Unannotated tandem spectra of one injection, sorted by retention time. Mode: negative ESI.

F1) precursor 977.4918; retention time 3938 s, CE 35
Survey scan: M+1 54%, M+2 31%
#m/z;INTENSITY
941.802;1000

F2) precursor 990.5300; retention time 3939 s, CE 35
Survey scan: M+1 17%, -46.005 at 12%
#m/z;INTENSITY
541.314;1000
878.599;896
756.419;255
633.737;230

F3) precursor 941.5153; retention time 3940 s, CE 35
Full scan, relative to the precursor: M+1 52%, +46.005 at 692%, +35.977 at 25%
#m/z;INTENSITY
924.522;1000
925.523;612
880.408;584
616.450;476
526.491;473
734.469;360
881.515;314
735.562;268
525.486;237
598.321;197
615.538;183
458.540;169
617.547;151
527.588;138
733.578;130
752.551;128
796.576;125
457.485;98
797.508;87
597.351;64
437.444;58
439.472;53

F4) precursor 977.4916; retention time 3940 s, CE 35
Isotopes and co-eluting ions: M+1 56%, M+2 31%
#m/z;INTENSITY
832.555;1000
638.358;424

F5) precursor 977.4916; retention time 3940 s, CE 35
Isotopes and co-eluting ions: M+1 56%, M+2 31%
#m/z;INTENSITY
833.220;1000
785.367;667
653.543;496
797.433;286
479.277;175
671.405;125
725.733;117
375.084;84

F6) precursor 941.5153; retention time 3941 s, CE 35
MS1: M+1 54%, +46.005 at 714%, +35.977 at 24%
#m/z;INTENSITY
924.519;1000
880.456;740
925.477;725
616.500;529
734.498;516
881.625;375
526.488;369
525.517;242
617.483;215
458.442;215
615.586;209
438.469;156
598.444;147
796.490;139
527.561;134
597.402;127
457.473;125
797.617;125
735.610;112
733.329;98
437.446;93
459.427;87

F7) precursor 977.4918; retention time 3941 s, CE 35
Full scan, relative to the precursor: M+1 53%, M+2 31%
#m/z;INTENSITY
942.491;1000

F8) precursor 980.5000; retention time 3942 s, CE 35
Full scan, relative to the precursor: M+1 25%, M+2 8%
#m/z;INTENSITY
654.281;1000
653.437;918
798.445;547
754.290;474
714.255;425
818.288;417
833.324;134
716.269;104

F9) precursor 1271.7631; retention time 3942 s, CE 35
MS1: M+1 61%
#m/z;INTENSITY
1096.518;1000
651.466;564
966.500;255

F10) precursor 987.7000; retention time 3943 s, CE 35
#m/z;INTENSITY
967.359;1000

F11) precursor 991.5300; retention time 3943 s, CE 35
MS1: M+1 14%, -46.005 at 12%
#m/z;INTENSITY
593.997;1000
878.306;903
566.532;725
724.320;489
883.505;483
725.567;407
578.478;346
972.533;344
906.356;275
752.629;269
624.374;255
541.473;228
769.536;208
962.687;171
540.821;144
739.138;117
814.530;110
857.375;97
480.243;84
781.307;77
947.462;77
487.492;63

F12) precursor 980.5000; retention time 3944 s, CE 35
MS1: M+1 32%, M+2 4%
#m/z;INTENSITY
654.516;1000
714.520;748
521.354;524
653.506;250
962.721;208
834.548;122
797.042;117

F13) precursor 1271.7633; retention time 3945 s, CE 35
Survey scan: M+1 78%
#m/z;INTENSITY
995.717;1000

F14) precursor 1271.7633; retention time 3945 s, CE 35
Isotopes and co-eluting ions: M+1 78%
#m/z;INTENSITY
1230.816;1000

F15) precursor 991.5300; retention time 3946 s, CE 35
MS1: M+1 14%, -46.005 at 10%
#m/z;INTENSITY
662.213;1000
760.305;902
416.310;785
326.224;715
593.217;550
928.519;522
714.575;394
885.716;371

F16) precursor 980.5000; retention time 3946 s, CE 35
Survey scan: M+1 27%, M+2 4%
#m/z;INTENSITY
654.549;1000
834.486;953
653.427;843
833.267;726
520.856;306
772.437;284
769.579;235
664.640;184
666.292;146

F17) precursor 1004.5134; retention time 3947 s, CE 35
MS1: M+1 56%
#m/z;INTENSITY
941.612;1000
926.371;642
738.602;411
696.039;330
677.868;312

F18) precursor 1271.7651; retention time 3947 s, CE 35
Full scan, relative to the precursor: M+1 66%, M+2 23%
#m/z;INTENSITY
1253.275;1000
1155.934;254

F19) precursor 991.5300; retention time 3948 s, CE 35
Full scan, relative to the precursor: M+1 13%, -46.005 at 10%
#m/z;INTENSITY
879.441;1000
844.233;732
745.701;449
753.472;448
621.328;423
973.768;394
929.721;330
878.711;316
860.220;290
787.605;289
623.603;273
504.215;259
567.851;232
852.762;219
880.331;191
540.257;191
927.683;185
386.248;184
442.195;180
592.535;178
972.497;166
784.534;163

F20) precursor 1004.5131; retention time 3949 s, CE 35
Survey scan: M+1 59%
#m/z;INTENSITY
678.534;1000
841.505;720

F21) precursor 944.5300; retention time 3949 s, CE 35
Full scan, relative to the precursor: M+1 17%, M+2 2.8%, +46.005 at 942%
#m/z;INTENSITY
925.551;1000
881.545;385
926.492;355
735.511;304
617.468;295
526.556;235
882.656;233
527.542;228
616.500;190
797.544;144
525.460;123
736.432;122
599.408;113
734.567;108
458.472;106
615.493;100
598.409;97
459.477;87
438.458;79
528.497;77
457.480;75
618.577;65

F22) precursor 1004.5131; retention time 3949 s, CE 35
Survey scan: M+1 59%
#m/z;INTENSITY
872.731;1000
986.049;625
679.053;527

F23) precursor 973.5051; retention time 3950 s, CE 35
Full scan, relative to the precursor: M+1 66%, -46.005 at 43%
#m/z;INTENSITY
643.522;1000

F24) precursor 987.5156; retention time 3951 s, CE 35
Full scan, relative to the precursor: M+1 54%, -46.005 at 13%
#m/z;INTENSITY
944.301;1000
722.295;892

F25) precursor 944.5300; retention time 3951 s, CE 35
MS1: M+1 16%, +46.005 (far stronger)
#m/z;INTENSITY
925.492;1000
926.562;642
881.434;622
882.584;413
735.541;368
617.534;355
527.542;308
797.580;227
526.568;218
616.611;213
736.557;182
525.500;181
459.528;145
734.366;141
458.523;140
798.595;139
599.450;130
598.466;114
528.617;101
615.588;101
618.570;100
457.477;80

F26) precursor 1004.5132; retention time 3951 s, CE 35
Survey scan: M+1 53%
#m/z;INTENSITY
547.105;1000
968.810;858

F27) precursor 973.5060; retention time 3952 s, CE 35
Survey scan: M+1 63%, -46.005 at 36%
#m/z;INTENSITY
899.643;1000
797.557;915
927.476;736
928.387;613
707.446;470
911.615;400
677.534;392
751.515;385
940.430;329
954.145;306
842.564;305
955.978;267
439.696;195
470.559;120
809.516;119

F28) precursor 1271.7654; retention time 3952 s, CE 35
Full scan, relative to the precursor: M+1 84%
#m/z;INTENSITY
1254.419;1000
996.765;753
1252.171;519

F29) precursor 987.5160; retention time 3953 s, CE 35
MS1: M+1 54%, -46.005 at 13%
#m/z;INTENSITY
987.042;1000

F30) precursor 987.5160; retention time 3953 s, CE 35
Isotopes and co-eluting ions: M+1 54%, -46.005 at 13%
#m/z;INTENSITY
878.270;1000
649.305;366
828.231;284
620.435;218
594.517;196

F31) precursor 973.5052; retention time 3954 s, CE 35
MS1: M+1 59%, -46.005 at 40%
#m/z;INTENSITY
940.394;1000
481.271;847
390.426;680
639.367;680
765.817;673
471.281;596
761.536;555
643.451;430

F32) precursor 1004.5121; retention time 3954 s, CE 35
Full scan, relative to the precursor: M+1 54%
#m/z;INTENSITY
986.536;1000
985.522;479
965.099;95

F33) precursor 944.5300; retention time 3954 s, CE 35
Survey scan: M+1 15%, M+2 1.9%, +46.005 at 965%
#m/z;INTENSITY
925.490;1000
881.504;546
926.545;396
617.494;300
735.487;298
527.554;241
526.585;233
616.491;202
797.540;165
882.647;162
525.594;122
599.446;108
598.402;106
458.466;104
459.390;87
880.702;86
734.560;84
457.428;83
736.525;83
615.419;76
753.573;70
597.240;66

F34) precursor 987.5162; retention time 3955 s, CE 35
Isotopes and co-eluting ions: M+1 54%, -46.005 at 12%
#m/z;INTENSITY
968.698;1000

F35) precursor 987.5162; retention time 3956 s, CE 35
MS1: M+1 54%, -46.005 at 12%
#m/z;INTENSITY
566.435;1000
608.790;986
524.385;636
878.490;244

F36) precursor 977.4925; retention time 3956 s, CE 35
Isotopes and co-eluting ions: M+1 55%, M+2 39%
#m/z;INTENSITY
941.493;1000
612.351;247

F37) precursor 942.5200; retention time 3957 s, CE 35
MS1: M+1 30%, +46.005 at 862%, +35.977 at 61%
#m/z;INTENSITY
923.494;1000
924.548;667
879.510;532
615.481;481
525.479;441
880.574;435
733.534;434
616.558;296
526.508;253
734.437;224
457.504;216
796.481;179
795.494;163
437.430;150
597.383;143
458.418;121
751.661;110
598.396;94
752.608;66
465.100;57
571.468;56
438.512;50

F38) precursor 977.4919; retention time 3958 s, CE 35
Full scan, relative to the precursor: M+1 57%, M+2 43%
#m/z;INTENSITY
941.751;1000
960.797;242
959.648;205
931.302;154
621.354;58
453.746;57

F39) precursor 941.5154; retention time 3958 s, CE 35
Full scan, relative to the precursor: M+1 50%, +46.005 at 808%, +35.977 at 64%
#m/z;INTENSITY
923.491;1000
924.570;737
879.482;660
525.506;547
615.566;512
880.592;492
733.453;473
616.484;290
734.624;262
457.464;257
796.677;239
526.610;227
795.575;219
597.359;181
751.540;163
437.407;162
458.456;153
598.529;85
438.451;64
752.708;56
778.691;48
554.362;47

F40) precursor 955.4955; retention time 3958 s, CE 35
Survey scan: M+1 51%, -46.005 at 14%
#m/z;INTENSITY
893.515;1000
937.444;372
539.507;171
585.551;164
911.537;154
747.461;141
471.362;112
629.550;78
797.504;73

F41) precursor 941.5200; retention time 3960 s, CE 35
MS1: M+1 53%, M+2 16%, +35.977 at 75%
#m/z;INTENSITY
923.480;1000
879.560;485
733.468;475
615.493;446
525.561;435
457.480;254
437.377;170
795.532;146
597.447;96
751.531;59
465.373;54
777.492;46
667.274;40
553.589;40

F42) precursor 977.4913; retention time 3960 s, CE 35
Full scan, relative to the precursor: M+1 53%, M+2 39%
#m/z;INTENSITY
941.904;1000
909.670;450
460.517;299
942.687;286
459.564;279
651.569;252
561.392;213
931.474;191
813.652;123

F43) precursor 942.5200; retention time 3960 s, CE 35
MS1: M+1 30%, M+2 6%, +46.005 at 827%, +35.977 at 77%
#m/z;INTENSITY
924.546;1000
923.436;973
879.455;716
525.470;699
615.498;601
880.573;496
733.425;472
616.528;393
457.415;362
597.438;310
734.611;276
526.547;230
458.520;200
795.654;188
437.411;186
796.607;161
751.498;113
598.468;105
752.567;84
633.563;66
438.490;63
778.618;62

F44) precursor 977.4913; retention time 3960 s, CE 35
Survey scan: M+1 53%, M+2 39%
#m/z;INTENSITY
942.597;1000
941.541;90

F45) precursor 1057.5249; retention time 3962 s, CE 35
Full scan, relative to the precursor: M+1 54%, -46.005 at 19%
#m/z;INTENSITY
994.493;1000
1039.083;688
1037.439;598
525.613;236
965.724;225
602.609;180
849.535;179
995.769;173
895.361;142
977.051;111

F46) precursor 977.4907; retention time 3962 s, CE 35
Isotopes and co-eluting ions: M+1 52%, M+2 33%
#m/z;INTENSITY
942.493;1000
932.394;431
705.422;427
460.363;382
943.154;288
506.142;268
554.348;184
834.765;160
814.349;113
590.171;113
356.983;94
726.505;76
670.738;76
459.553;76
898.390;56

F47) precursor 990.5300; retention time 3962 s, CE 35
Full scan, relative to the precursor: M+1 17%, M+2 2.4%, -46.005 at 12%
#m/z;INTENSITY
927.494;1000
878.510;618
564.730;225
491.370;200
565.660;174
953.949;134
525.420;132
814.955;131
952.425;123
844.382;114
727.478;113
668.616;104
796.759;93
887.635;83
969.571;73
784.701;68
828.698;47
884.385;47

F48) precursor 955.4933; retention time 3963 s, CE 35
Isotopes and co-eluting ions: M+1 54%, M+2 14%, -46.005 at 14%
#m/z;INTENSITY
893.621;1000
937.586;474
539.467;210
911.427;141
585.445;141
747.603;131
471.552;92
629.633;91
611.433;54
407.395;41
809.630;41

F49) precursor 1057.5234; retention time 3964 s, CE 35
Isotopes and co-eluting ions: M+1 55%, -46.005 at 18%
#m/z;INTENSITY
846.890;1000
942.127;892
1039.882;676
747.421;508
815.890;399
994.715;388
1021.593;265
735.542;255

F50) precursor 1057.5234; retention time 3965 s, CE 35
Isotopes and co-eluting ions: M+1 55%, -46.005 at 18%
#m/z;INTENSITY
1040.317;1000
714.599;807
895.531;696
998.285;630
969.611;495
1012.638;303

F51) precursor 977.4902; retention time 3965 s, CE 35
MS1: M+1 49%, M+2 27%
#m/z;INTENSITY
941.414;1000
934.169;631
962.775;532
960.538;531
932.670;513
756.476;490
514.825;466
916.476;340
934.905;331
461.710;256
942.342;251
505.543;242
751.071;211
897.614;193
670.503;176
633.419;148
864.794;102
910.491;99
669.280;95
793.734;73
874.490;72

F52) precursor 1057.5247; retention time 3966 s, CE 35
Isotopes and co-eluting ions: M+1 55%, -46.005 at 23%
#m/z;INTENSITY
748.960;1000
1019.571;738
994.486;735
753.114;464

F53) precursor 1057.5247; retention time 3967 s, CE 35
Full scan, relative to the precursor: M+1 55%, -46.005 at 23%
#m/z;INTENSITY
338.225;1000
995.496;777

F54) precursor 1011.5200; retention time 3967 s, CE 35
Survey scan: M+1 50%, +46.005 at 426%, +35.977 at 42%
#m/z;INTENSITY
685.525;1000
993.460;908
949.482;688
803.593;648
641.537;443
527.447;432
595.522;360
623.470;196
667.357;143
965.564;119
923.556;108
865.282;106
457.521;87
821.577;84
509.489;81
703.544;71
525.354;71
964.369;64
865.889;61
847.609;60
597.359;51
967.550;46

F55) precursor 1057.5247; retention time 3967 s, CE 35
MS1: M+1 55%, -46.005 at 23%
#m/z;INTENSITY
733.483;1000
996.480;929
903.379;763
972.750;719
774.711;330
1013.266;307
941.173;258
943.175;241
1039.270;183
805.375;182

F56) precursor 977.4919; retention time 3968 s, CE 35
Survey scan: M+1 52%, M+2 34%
#m/z;INTENSITY
833.468;1000
653.455;171
822.164;104
457.377;90
936.493;82
942.955;70
609.577;53
935.223;53

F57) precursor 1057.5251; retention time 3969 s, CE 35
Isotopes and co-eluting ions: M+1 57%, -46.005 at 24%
#m/z;INTENSITY
942.182;1000
1038.430;944
983.987;919
1039.858;622
1022.723;607
732.323;432
995.400;394
946.397;307
795.720;243
461.855;147

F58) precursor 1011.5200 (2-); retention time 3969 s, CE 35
#m/z;INTENSITY
685.419;1000
993.475;960
949.525;892
803.486;818
641.513;454
527.520;452
595.538;285
865.513;272
623.494;233
667.394;142
821.500;140
964.605;132
965.581;94
465.192;73
479.502;70
525.525;63
457.500;57
923.428;56
537.529;53
569.659;51
509.442;49
963.491;49

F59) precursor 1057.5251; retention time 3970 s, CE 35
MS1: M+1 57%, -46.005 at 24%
#m/z;INTENSITY
948.364;1000
943.475;988
999.441;944
982.017;892
1001.454;866
1041.521;841
606.545;762
983.982;753
972.855;617
411.442;616
852.501;615
912.684;593
763.153;202

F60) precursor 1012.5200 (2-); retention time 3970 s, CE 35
#m/z;INTENSITY
994.501;1000
950.525;867
685.376;721
804.519;638
949.620;573
686.424;563
642.539;481
803.511;458
993.394;434
527.450;403
641.472;385
596.499;333
528.409;271
595.565;237
866.527;193
865.515;176
667.649;158
822.501;139
924.564;136
597.593;136
624.525;116
668.542;109

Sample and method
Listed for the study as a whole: food metagenome, blank sample
Acquired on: LTQ-FT (Thermo Fisher Scientific)
Sample: organism: food metagenome; food: Tofu
Data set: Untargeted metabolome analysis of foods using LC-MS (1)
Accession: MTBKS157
